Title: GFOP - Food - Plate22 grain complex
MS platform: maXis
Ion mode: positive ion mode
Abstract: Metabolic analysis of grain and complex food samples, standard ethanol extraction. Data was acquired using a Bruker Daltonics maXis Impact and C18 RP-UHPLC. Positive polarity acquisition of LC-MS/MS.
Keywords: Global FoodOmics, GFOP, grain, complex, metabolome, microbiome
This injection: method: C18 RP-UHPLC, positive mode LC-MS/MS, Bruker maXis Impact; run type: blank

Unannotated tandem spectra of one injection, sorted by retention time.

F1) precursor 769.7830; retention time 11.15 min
m=195.003;h=100
m=395.249;h=82
m=409.262;h=65
m=431.278;h=71
m=438.286;h=71
m=467.812;h=77
m=496.333;h=67
m=503.335;h=67
m=505.340;h=62
m=583.899;h=89
m=598.397;h=67
m=612.909;h=63
m=641.434;h=91
m=685.458;h=73

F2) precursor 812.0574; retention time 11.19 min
m=146.982;h=21
m=175.134;h=13
m=184.073;h=50
m=496.834;h=10
m=625.510;h=9
m=626.522;h=9
m=749.515;h=12
m=775.031;h=12
m=775.281;h=12
m=775.527;h=11
m=775.788;h=9
m=808.582;h=20
m=809.587;h=19
m=812.055;h=100

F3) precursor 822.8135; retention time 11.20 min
m=117.093;h=7
m=186.128;h=5
m=233.177;h=4
m=432.770;h=4
m=498.995;h=4
m=519.327;h=5
m=525.353;h=5
m=547.355;h=5
m=554.372;h=9
m=554.877;h=4
m=663.449;h=4
m=786.291;h=5
m=819.549;h=6
m=822.809;h=100

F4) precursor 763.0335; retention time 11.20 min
m=108.087;h=12
m=117.091;h=17
m=166.129;h=9
m=184.073;h=100
m=313.198;h=9
m=380.237;h=10
m=496.330;h=22
m=525.353;h=15
m=576.384;h=11
m=612.407;h=13
m=634.433;h=13
m=641.441;h=12
m=670.950;h=11
m=760.591;h=14

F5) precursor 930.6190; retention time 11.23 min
m=305.985;h=3
m=341.188;h=3
m=475.282;h=3
m=533.342;h=3
m=591.374;h=5
m=649.416;h=3
m=765.502;h=3
m=928.603;h=2
m=928.657;h=3
m=928.866;h=3
m=930.618;h=100

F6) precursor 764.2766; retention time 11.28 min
m=117.090;h=9
m=184.074;h=31
m=380.246;h=8
m=435.285;h=7
m=438.283;h=11
m=467.312;h=6
m=518.344;h=7
m=525.352;h=7
m=554.373;h=10
m=576.385;h=7
m=577.522;h=7
m=583.395;h=9
m=761.593;h=8
m=764.275;h=100

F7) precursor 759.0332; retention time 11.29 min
m=117.089;h=19
m=184.074;h=100
m=185.079;h=23
m=409.265;h=30
m=431.282;h=24
m=449.963;h=23
m=496.328;h=32
m=554.365;h=21
m=576.386;h=22
m=583.394;h=26
m=605.405;h=23
m=738.501;h=21
m=757.016;h=19
m=757.476;h=22

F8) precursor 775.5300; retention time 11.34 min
m=380.247;h=4
m=525.346;h=5
m=554.372;h=5
m=569.377;h=6
m=598.400;h=5
m=598.906;h=5
m=670.449;h=5
m=738.506;h=7
m=738.759;h=7
m=739.013;h=8
m=739.253;h=6
m=772.513;h=4
m=773.504;h=12
m=775.529;h=100

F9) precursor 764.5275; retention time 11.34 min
m=117.091;h=8
m=157.121;h=6
m=175.133;h=6
m=184.075;h=13
m=186.124;h=7
m=415.940;h=7
m=438.289;h=8
m=473.978;h=6
m=518.343;h=7
m=525.351;h=8
m=554.370;h=6
m=605.406;h=6
m=612.912;h=6
m=764.525;h=100

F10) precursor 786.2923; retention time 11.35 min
m=117.089;h=2
m=137.106;h=3
m=146.982;h=3
m=184.074;h=100
m=185.076;h=6
m=467.308;h=3
m=475.308;h=2
m=525.351;h=3
m=554.372;h=3
m=620.398;h=3
m=723.500;h=2
m=775.273;h=2
m=783.565;h=2
m=786.285;h=36

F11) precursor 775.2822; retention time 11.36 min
m=380.249;h=6
m=409.266;h=4
m=424.275;h=6
m=525.350;h=5
m=525.858;h=4
m=554.876;h=5
m=569.377;h=4
m=641.427;h=4
m=670.453;h=4
m=738.500;h=6
m=738.752;h=6
m=739.009;h=7
m=773.511;h=13
m=775.279;h=100

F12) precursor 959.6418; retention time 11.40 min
m=117.091;h=9
m=157.122;h=4
m=175.132;h=8
m=200.117;h=4
m=215.150;h=6
m=233.176;h=5
m=417.246;h=4
m=533.324;h=4
m=591.364;h=4
m=649.412;h=4
m=707.454;h=5
m=765.496;h=5
m=823.537;h=4
m=959.640;h=100
